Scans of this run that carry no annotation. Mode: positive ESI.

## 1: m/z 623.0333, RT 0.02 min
strong (>30%): 477.9872 540.0051 558.0161 623.0330
medium (5-30%): 331.9539 393.9704 413.9733 415.9737 455.9904 475.9940

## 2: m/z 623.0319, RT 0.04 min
strong (>30%): 477.9892 540.0063 558.0162 623.0322
medium (5-30%): 331.9521 393.9695 413.9770 415.9736 455.9832 475.9928

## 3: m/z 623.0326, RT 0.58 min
strong (>30%): 477.9886 540.0066 623.0322
medium (5-30%): 331.9544 393.9724 413.9799 415.9721 455.9845 475.9931 558.0173

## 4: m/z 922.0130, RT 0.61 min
strong (>30%): 922.0106
weak (<5%): 154.0892 202.0482

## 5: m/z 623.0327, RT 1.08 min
strong (>30%): 477.9866 540.0062 558.0176 623.0315
medium (5-30%): 331.9514 393.9658 413.9760 415.9719 455.9883 475.9921

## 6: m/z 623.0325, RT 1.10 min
strong (>30%): 477.9887 540.0065 623.0331
medium (5-30%): 393.9704 413.9766 415.9710 455.9893 475.9939 541.0082 558.0178

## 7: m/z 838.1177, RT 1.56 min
strong (>30%): 622.0297
medium (5-30%): 144.0815 171.1097 217.0933 218.0919 623.0262 643.9890
weak (<5%): 167.0599 219.0983 539.9803

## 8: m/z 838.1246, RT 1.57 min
strong (>30%): 622.0278
medium (5-30%): 144.0837 217.0985 218.0910 621.8090 621.8829 622.9630 622.9986 623.0358 643.9944

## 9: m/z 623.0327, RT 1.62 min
strong (>30%): 477.9870 540.0057 558.0172 623.0320
medium (5-30%): 331.9556 393.9713 413.9756 415.9746 455.9874 475.9951

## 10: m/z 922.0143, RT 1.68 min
strong (>30%): 922.0086
weak (<5%): 268.0205 305.1082 790.0028

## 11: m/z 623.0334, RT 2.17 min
strong (>30%): 477.9876 540.0063 558.0157 623.0341
medium (5-30%): 331.9529 393.9709 413.9754 415.9722 455.9883 475.9890

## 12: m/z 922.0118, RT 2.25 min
strong (>30%): 922.0164
weak (<5%): 622.0668 772.3873 789.9794

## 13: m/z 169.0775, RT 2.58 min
strong (>30%): 169.0785
medium (5-30%): 115.0565 142.0692

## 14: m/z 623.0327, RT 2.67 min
strong (>30%): 477.9893 540.0046 558.0144 623.0299
medium (5-30%): 331.9554 393.9692 413.9765 415.9726 455.9889 475.9972

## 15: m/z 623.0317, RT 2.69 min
strong (>30%): 477.9900 540.0060 558.0178 623.0309
medium (5-30%): 331.9522 393.9696 413.9774 415.9710 455.9858 475.9932

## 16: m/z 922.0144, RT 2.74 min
strong (>30%): 922.0191
medium (5-30%): 301.0663 301.1546
weak (<5%): 276.0086 302.0789 514.6565 545.6343 657.9387 677.9611 789.8826

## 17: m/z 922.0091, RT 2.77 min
strong (>30%): 922.0184
medium (5-30%): 301.0722 789.9867
weak (<5%): 301.0255 302.0663 319.0906 469.1537 678.0087

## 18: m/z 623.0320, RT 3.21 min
strong (>30%): 477.9901 540.0042 558.0150 623.0306
medium (5-30%): 393.9715 413.9729 415.9730 455.9862 475.9920 541.0076

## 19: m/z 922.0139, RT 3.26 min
strong (>30%): 922.0084
medium (5-30%): 789.9677
weak (<5%): 120.0488

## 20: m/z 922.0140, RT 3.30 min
strong (>30%): 922.0155
medium (5-30%): 323.1078 341.1060
weak (<5%): 215.9762 301.1315 363.0869 623.0982 707.6453 789.9644 790.0217

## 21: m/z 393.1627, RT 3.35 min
strong (>30%): 241.0960 255.1128 283.1072
medium (5-30%): 226.0791 227.1190 229.0983 240.0850 242.0992 256.1111 284.1020

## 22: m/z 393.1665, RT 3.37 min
strong (>30%): 226.0770 241.0977 255.1131 283.1039
medium (5-30%): 212.0989 227.1149 229.0988 240.0914 242.0988 301.1157

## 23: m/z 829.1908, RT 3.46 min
strong (>30%): 121.0671 149.0967 191.1441 208.1702
medium (5-30%): 135.0821 192.1463 208.0983 209.1488 209.1754 622.0314

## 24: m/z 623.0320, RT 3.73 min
strong (>30%): 477.9894 540.0067 558.0177 623.0299
medium (5-30%): 331.9554 393.9703 413.9760 415.9675 455.9894 475.9934

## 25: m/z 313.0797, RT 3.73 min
strong (>30%): 249.0631 295.0692
medium (5-30%): 227.1215 253.0583 255.1070 277.0581 278.0579 281.0502 287.1404 296.0689

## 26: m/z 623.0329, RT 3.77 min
strong (>30%): 477.9911 540.0060 558.0169 623.0333
medium (5-30%): 393.9690 413.9754 415.9759 455.9892 475.9905 541.0153

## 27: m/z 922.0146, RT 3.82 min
strong (>30%): 922.0159
weak (<5%): 277.0544 565.9760 574.2775 621.9808 655.9681 767.2888

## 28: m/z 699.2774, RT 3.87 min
strong (>30%): 297.1247 395.1331 681.2676 682.2693
medium (5-30%): 298.1280 396.1373 582.2444 583.2562 584.2614 683.2659

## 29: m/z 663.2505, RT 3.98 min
strong (>30%): 523.2351 582.2502 583.2476
medium (5-30%): 286.1310 299.1361 509.1873 509.2209 538.2607 584.2529 622.0329

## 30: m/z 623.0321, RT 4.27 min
strong (>30%): 477.9892 540.0068 558.0193 623.0327
medium (5-30%): 393.9685 413.9756 415.9727 455.9843 475.9951 541.0100

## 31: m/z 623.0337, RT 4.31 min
strong (>30%): 477.9878 540.0057 558.0172 623.0309
medium (5-30%): 331.9567 393.9707 413.9748 415.9736 455.9877 475.9930

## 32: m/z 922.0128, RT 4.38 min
strong (>30%): 922.0106
medium (5-30%): 560.2505
weak (<5%): 120.9964 261.1512 582.2448 790.0016

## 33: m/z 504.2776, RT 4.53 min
strong (>30%): 227.1212 237.1085 279.1085 287.1387 296.1486 314.1584 487.2607
medium (5-30%): 133.0683 177.1189 327.1541

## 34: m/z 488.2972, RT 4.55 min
strong (>30%): 488.2953
medium (5-30%): 413.2654 470.2888
weak (<5%): 311.2112 412.2755 414.2781 430.2888 431.2755 471.2931 486.2532

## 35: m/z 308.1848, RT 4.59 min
strong (>30%): 121.0668
medium (5-30%): 100.0371 122.0695 135.0820 136.0818 149.0909
weak (<5%): 121.0328 124.0432 233.0943 280.1989

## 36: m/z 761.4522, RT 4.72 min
strong (>30%): 464.2817 504.2809 522.2861
medium (5-30%): 465.2843 466.2876 482.2878 486.2649 487.2688 505.2805 523.2854

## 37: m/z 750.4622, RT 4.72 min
strong (>30%): 464.2822 465.2889
medium (5-30%): 339.2639 466.2472 466.2874 482.2789
weak (<5%): 464.1360 465.2116 467.2849 486.2586

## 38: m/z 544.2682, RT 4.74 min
strong (>30%): 544.2680
weak (<5%): 138.0490 241.9732 316.1926 413.3033 440.2265 508.2575 520.1630 526.2609 542.2610

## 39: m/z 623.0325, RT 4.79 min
strong (>30%): 477.9857 540.0064 558.0118 623.0317
medium (5-30%): 331.9510 393.9703 413.9772 415.9708 455.9842 475.9974

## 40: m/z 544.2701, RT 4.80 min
strong (>30%): 544.2670
weak (<5%): 232.1248 298.9290 335.1205 503.2224 510.2523 520.2382 526.1781 526.2643 542.2450

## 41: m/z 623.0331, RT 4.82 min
strong (>30%): 477.9867 540.0053 558.0197 623.0349
medium (5-30%): 331.9503 393.9705 413.9758 415.9713 455.9866 475.9969

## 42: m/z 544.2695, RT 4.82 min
strong (>30%): 544.2685
medium (5-30%): 148.0063
weak (<5%): 161.1351 339.2563 393.1705 402.1102 425.1952 505.2915 524.2394

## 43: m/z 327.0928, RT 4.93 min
strong (>30%): 247.0683 275.0648 295.0651 307.0840 327.0916
medium (5-30%): 227.0601 233.0393 248.0668 260.0370 273.0638

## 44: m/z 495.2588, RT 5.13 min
strong (>30%): 157.0971 159.1249 184.0756 199.0173 205.1062 217.0312 317.2073 319.2214 320.2552
medium (5-30%): 342.2365

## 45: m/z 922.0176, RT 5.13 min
strong (>30%): 472.3116 922.0195
medium (5-30%): 255.9366 295.2074 414.2951 452.8349 470.3047 473.2526 473.3076 487.0052

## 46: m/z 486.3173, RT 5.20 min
strong (>30%): 486.3120
medium (5-30%): 112.0421 468.3005
weak (<5%): 195.1207 355.1987 396.2890 397.2678 439.2631 469.2683 469.3175

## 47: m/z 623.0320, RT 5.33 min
strong (>30%): 477.9861 540.0074 558.0164 623.0305
medium (5-30%): 331.9535 393.9670 413.9770 415.9696 455.9829 475.9932

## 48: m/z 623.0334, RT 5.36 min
strong (>30%): 477.9878 540.0049 623.0315
medium (5-30%): 331.9535 393.9690 413.9756 415.9759 455.9842 475.9921 558.0140

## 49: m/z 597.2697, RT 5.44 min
strong (>30%): 297.1227 311.1375 597.2679
medium (5-30%): 279.1103 298.1258 299.1397 312.1405 313.1501
weak (<5%): 227.1201 253.1285

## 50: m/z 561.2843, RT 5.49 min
strong (>30%): 142.9406
medium (5-30%): 213.1655 339.1806 339.2203 339.2569 357.2260 375.2418 441.3384 526.2960 561.2850

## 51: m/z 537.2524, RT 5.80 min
strong (>30%): 537.2474
medium (5-30%): 251.1195 273.1223 297.1211 344.1757 402.1712 403.1827 463.2099 464.2162 477.2253

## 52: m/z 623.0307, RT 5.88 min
strong (>30%): 477.9902 540.0068 558.0164 623.0342
medium (5-30%): 331.9533 393.9679 413.9732 415.9754 455.9829 475.9939

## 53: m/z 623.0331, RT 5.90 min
strong (>30%): 477.9908 540.0049 558.0139 623.0325
medium (5-30%): 331.9552 393.9706 413.9760 415.9698 455.9862 475.9970

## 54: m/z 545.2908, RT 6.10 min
strong (>30%): 142.9406
medium (5-30%): 144.9341 146.9824 160.9465
weak (<5%): 135.0080 200.0581 371.1580

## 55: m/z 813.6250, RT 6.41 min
strong (>30%): 184.0732 371.2897 372.2929
medium (5-30%): 135.0038 135.1162 163.1449 175.1464 185.0709 216.1820 263.2010

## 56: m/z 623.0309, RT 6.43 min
strong (>30%): 477.9915 540.0074 558.0177 623.0305
medium (5-30%): 331.9557 393.9731 413.9747 415.9752 455.9868 475.9976

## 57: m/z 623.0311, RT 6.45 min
strong (>30%): 477.9895 540.0029 558.0215 623.0316
medium (5-30%): 289.9434 393.9701 413.9785 415.9665 455.9819 475.9935

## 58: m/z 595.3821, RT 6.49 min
strong (>30%): 595.3779
medium (5-30%): 135.0061 141.0940 155.0675 214.9683 301.1394
weak (<5%): 238.9551 271.1899

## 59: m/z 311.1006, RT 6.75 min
strong (>30%): 279.0718
medium (5-30%): 259.0641 264.0515 280.0755 311.0967
weak (<5%): 210.0780 239.0565 291.1022

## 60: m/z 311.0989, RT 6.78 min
strong (>30%): 279.0734
medium (5-30%): 259.0680 264.0495 280.0770 311.0966
weak (<5%): 210.0814 239.0605 257.0757 265.0468 278.9818

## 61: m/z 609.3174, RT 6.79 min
strong (>30%): 297.0841
medium (5-30%): 279.0750 298.0861 609.3238
weak (<5%): 200.9515 214.1222 327.0837 335.2204 467.2022 565.2928

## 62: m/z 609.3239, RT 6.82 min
strong (>30%): 297.0848
medium (5-30%): 279.0776 298.0861 299.0873
weak (<5%): 107.0917 137.0996 277.0869 280.0611 298.0580 609.3156

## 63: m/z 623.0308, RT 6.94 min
strong (>30%): 477.9877 540.0057 558.0198 623.0316
medium (5-30%): 351.9608 393.9717 413.9743 415.9721 455.9861 475.9921

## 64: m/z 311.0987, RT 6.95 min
strong (>30%): 279.0730
medium (5-30%): 264.0536 280.0770 311.0976
weak (<5%): 210.0702 257.0772 259.0649 263.9991 264.0283 303.1933

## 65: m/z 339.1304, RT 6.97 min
strong (>30%): 279.0730 297.0840
medium (5-30%): 280.0782 298.0879
weak (<5%): 239.0561 257.0761 259.0711 264.0485 278.9874

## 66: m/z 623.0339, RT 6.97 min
strong (>30%): 477.9894 540.0068 558.0183 623.0315
medium (5-30%): 289.9440 393.9684 413.9758 415.9765 455.9806 475.9901

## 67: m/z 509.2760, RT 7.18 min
strong (>30%): 509.2805
medium (5-30%): 104.1087 184.0729 283.2687 453.2186 454.2177 507.4375
weak (<5%): 188.1516 373.1848 481.2984

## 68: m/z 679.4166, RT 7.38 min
strong (>30%): 679.4133
medium (5-30%): 200.9261 200.9523 325.2148 677.3790
weak (<5%): 138.0574 352.9274 677.4189

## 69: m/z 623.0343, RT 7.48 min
strong (>30%): 477.9867 540.0065 623.0322
medium (5-30%): 393.9748 415.9630 455.9844 475.9705 475.9984 541.0167 558.0150

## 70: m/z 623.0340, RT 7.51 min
strong (>30%): 475.9851 477.9879 540.0036 558.0059 623.0296
medium (5-30%): 393.9678 413.9748 415.9715 455.9941 541.0157

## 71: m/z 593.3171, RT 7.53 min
strong (>30%): 297.0809
medium (5-30%): 279.0118 279.0766 298.0842 301.2127 313.2023 331.1732 331.2058 349.2303 591.4512

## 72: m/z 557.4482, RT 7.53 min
strong (>30%): 301.2070
medium (5-30%): 302.2086
weak (<5%): 298.7353 301.1037 322.9135 332.2155

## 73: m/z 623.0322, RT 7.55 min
strong (>30%): 475.9987 477.9887 540.0031 558.0178 623.0343
medium (5-30%): 331.9532 393.9651 415.9654 455.9927 541.0011

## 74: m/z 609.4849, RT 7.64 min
strong (>30%): 327.2256
medium (5-30%): 328.2229 493.3251 553.3264
weak (<5%): 325.2005 329.2212 433.2867 589.4584 607.2906 607.3716

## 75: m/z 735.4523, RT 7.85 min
strong (>30%): 184.0735
medium (5-30%): 185.0808 200.9554 735.4424
weak (<5%): 203.1734 226.9510 300.2590 327.2293 414.2991 454.2910

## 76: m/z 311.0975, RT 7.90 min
strong (>30%): 279.0723
medium (5-30%): 279.0263 280.0778 311.0970
weak (<5%): 264.0209 264.0565 278.9989 280.0312 281.0852 291.1019

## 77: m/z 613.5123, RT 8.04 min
strong (>30%): 329.2408
medium (5-30%): 330.2460 337.2347
weak (<5%): 169.0448 317.2101 327.2280 330.1932 331.2472 334.2376 335.2295

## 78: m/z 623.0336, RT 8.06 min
strong (>30%): 477.9859 539.9992 623.0335
medium (5-30%): 331.9514 393.9657 413.9776 455.9819 475.9976 540.9973 558.0210

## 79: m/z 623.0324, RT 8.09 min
strong (>30%): 393.9657 477.9906 540.0063 623.0289
medium (5-30%): 331.9572 413.9685 415.9814 455.9919 475.9989 558.0211

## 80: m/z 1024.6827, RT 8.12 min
strong (>30%): 264.2682 520.5005
medium (5-30%): 252.2599 265.2698 282.2798 502.5043 503.4996 521.4510 521.5131 522.5178

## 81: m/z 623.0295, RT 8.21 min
strong (>30%): 415.9681 477.9881 540.0010 558.0202 623.0333
medium (5-30%): 289.9349 393.9675 455.9926 475.9909 539.9224

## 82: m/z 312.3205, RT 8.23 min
strong (>30%): 279.0734 312.3235
medium (5-30%): 239.0562 259.0649 264.0536 278.9891 280.0779
weak (<5%): 107.9647 278.9583 291.0967

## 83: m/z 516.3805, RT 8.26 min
strong (>30%): 516.3806
medium (5-30%): 158.9671 252.8768
weak (<5%): 148.1072 242.8338 284.2386

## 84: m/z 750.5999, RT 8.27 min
strong (>30%): 413.2609 414.2690
medium (5-30%): 301.1400
weak (<5%): 171.0015 184.0786 189.0154 226.9542 302.1418 415.2420 415.2785

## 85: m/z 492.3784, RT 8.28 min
strong (>30%): 492.3793
weak (<5%): 109.1062 121.0685 135.0827 149.0953 159.0994 184.8907 191.1431 218.9181 490.5002

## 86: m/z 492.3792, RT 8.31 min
strong (>30%): 492.3798
medium (5-30%): 121.0672 135.0766 184.8957
weak (<5%): 184.8779 185.8940 191.1360 244.8357 254.2668 489.3695

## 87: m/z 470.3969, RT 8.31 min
strong (>30%): 121.0661 135.0836 191.1441
medium (5-30%): 122.0657 136.0864 149.0998 200.9534 208.1700 361.1983 470.4023

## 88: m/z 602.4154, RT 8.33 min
strong (>30%): 298.1764 602.4151
medium (5-30%): 276.1953 299.1770
weak (<5%): 121.0663 149.1013 200.9508 276.1541 277.2039 327.2294

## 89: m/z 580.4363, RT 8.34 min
strong (>30%): 276.1939
medium (5-30%): 121.0688 135.0824 149.1001 191.1405 208.1706 276.1280 277.1980 294.2048
weak (<5%): 295.2083

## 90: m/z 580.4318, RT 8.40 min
strong (>30%): 578.4161
medium (5-30%): 276.1936 298.1769 580.4233
weak (<5%): 121.0687 277.1993 299.1761 578.2771

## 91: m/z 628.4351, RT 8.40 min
strong (>30%): 298.1777 628.4340
medium (5-30%): 135.0048 216.9323 218.9240 276.1983 277.2103 293.1104 299.1793 352.9079

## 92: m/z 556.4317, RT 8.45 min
strong (>30%): 276.1952 294.2059
medium (5-30%): 121.0664 135.0830 149.0949 191.1459 208.1663 216.9213 226.9513 277.1982

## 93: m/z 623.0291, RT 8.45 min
strong (>30%): 477.9900 540.0074 558.0140 623.0276
medium (5-30%): 351.9605 393.9670 415.9518 455.9834 475.9872 541.0069

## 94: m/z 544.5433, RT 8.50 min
strong (>30%): 544.5383
medium (5-30%): 135.0028 184.8905 200.9516 216.9285
weak (<5%): 134.9667 144.0459 541.3831 542.4890 542.5386

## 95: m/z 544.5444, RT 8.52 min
strong (>30%): 544.5412
weak (<5%): 135.0046 184.8944 200.9417 216.9243 226.8817 252.8780 276.1998 500.4500 541.4299

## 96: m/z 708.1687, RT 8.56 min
strong (>30%): 708.1747
medium (5-30%): 164.9240 174.9532 184.0678 200.9546 216.9302 226.9418 300.8705 336.9279 528.4737

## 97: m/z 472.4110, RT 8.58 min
strong (>30%): 121.0676 135.0806 149.0986 191.1438 208.1697
medium (5-30%): 122.0723 192.1380 200.9514
weak (<5%): 109.1055 209.1749

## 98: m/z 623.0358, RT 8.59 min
strong (>30%): 477.9962 540.0013 558.0236 623.0266
medium (5-30%): 216.9196 226.9520 329.9571 393.9665 455.9808 475.9889

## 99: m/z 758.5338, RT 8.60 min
strong (>30%): 454.2887 455.2979 758.5307
medium (5-30%): 184.0758 226.9501 436.2900 456.2872
weak (<5%): 200.9536 216.9246 327.2189

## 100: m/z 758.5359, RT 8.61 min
strong (>30%): 184.0739 454.2901 758.5383
medium (5-30%): 158.9658 200.9239 216.9253 226.9559 352.8944 455.3024 621.4551

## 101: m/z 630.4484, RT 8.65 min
strong (>30%): 298.1784 630.4483
medium (5-30%): 195.1027 200.9358 216.9315 226.9574 276.1511 276.1862 299.1516 628.5710

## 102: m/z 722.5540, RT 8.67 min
strong (>30%): 722.5582
medium (5-30%): 184.0742 200.9551
weak (<5%): 216.9166 226.9514 242.9570 252.8788 320.8597 378.9093 719.5105

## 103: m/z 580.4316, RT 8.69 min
strong (>30%): 580.4328
medium (5-30%): 276.1937 298.1776
weak (<5%): 121.0684 277.1995 299.1805 300.1871

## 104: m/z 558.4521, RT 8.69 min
strong (>30%): 276.1950 294.2032
medium (5-30%): 121.0681 135.0828 149.0982 191.1415 208.1754 277.1990 295.2067
weak (<5%): 555.4103

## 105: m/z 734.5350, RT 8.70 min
strong (>30%): 454.2903 734.5358
medium (5-30%): 184.0749 455.2962 456.3097
weak (<5%): 200.9556 226.9511 379.2572 436.2809 659.4942

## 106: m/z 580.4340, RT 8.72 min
strong (>30%): 580.4321
medium (5-30%): 276.1956 298.1752 299.1789
weak (<5%): 150.1035 184.8912 191.1499 277.1989 578.4003 578.4296

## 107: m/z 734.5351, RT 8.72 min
strong (>30%): 454.2888 455.2957 734.5328
medium (5-30%): 184.0782 200.9522 226.9501 436.2758 456.3027
weak (<5%): 336.9173 379.2697

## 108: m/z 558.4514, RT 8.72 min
strong (>30%): 276.1949
medium (5-30%): 121.0665 158.9701 191.1419 200.9549 208.1679 216.9238 226.9529 277.1970 294.2068

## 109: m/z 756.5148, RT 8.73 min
strong (>30%): 476.2684 756.5123
medium (5-30%): 176.0727 184.0743 216.9228 218.9187 226.9502 454.2925 476.1744 477.2680

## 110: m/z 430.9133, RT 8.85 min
strong (>30%): 158.9644 165.0934
medium (5-30%): 137.0988 163.1112 166.0981 177.0899 187.1110 191.1060 205.1234 226.9512

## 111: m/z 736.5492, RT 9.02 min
strong (>30%): 454.2906 455.2927 736.5461
medium (5-30%): 200.9512 226.9485 436.2808
weak (<5%): 158.9613 321.1764 379.2656 456.2712

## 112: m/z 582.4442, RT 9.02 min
strong (>30%): 582.4463
medium (5-30%): 276.1926 298.1753 299.1814
weak (<5%): 276.1537 277.2061 298.1353 303.1860 580.4009 580.4384

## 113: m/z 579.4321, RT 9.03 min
strong (>30%): 276.1965 298.1759 301.1706 579.4393
medium (5-30%): 95.0874 123.1218 184.9002 216.9246 276.1583 277.2014

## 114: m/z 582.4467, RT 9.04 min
strong (>30%): 298.1775 582.4435
medium (5-30%): 175.0356 226.9484 276.1933 277.2002 301.1746 302.1860
weak (<5%): 299.1800 580.4351

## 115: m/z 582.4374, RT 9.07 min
strong (>30%): 298.1730 301.1716 582.4335
medium (5-30%): 158.9653 226.9486 276.1977 299.1955 301.1157 302.1818 580.4396

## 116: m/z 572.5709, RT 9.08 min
strong (>30%): 572.5728
medium (5-30%): 200.9508 226.9472
weak (<5%): 174.9513 175.9583 200.9225 242.8512 252.8759 570.3977 570.5264

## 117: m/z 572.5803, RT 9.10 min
strong (>30%): 200.9539 572.5779
medium (5-30%): 149.0318 570.5613
weak (<5%): 158.9709 176.0625 216.9184 310.8024 320.8640 569.3403

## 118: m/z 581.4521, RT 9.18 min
strong (>30%): 581.4498
medium (5-30%): 176.0677 184.8891 301.2102 303.2278
weak (<5%): 226.9547 298.1658 300.2236 301.1605 579.4448

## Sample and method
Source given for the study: animalia
Instrument: maXis
Preparation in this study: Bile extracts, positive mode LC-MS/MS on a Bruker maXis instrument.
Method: positive mode LC-MS/MS, maXis
Material: bile
Data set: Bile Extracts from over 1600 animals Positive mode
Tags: Bile Acids, Animals, Bile Salts
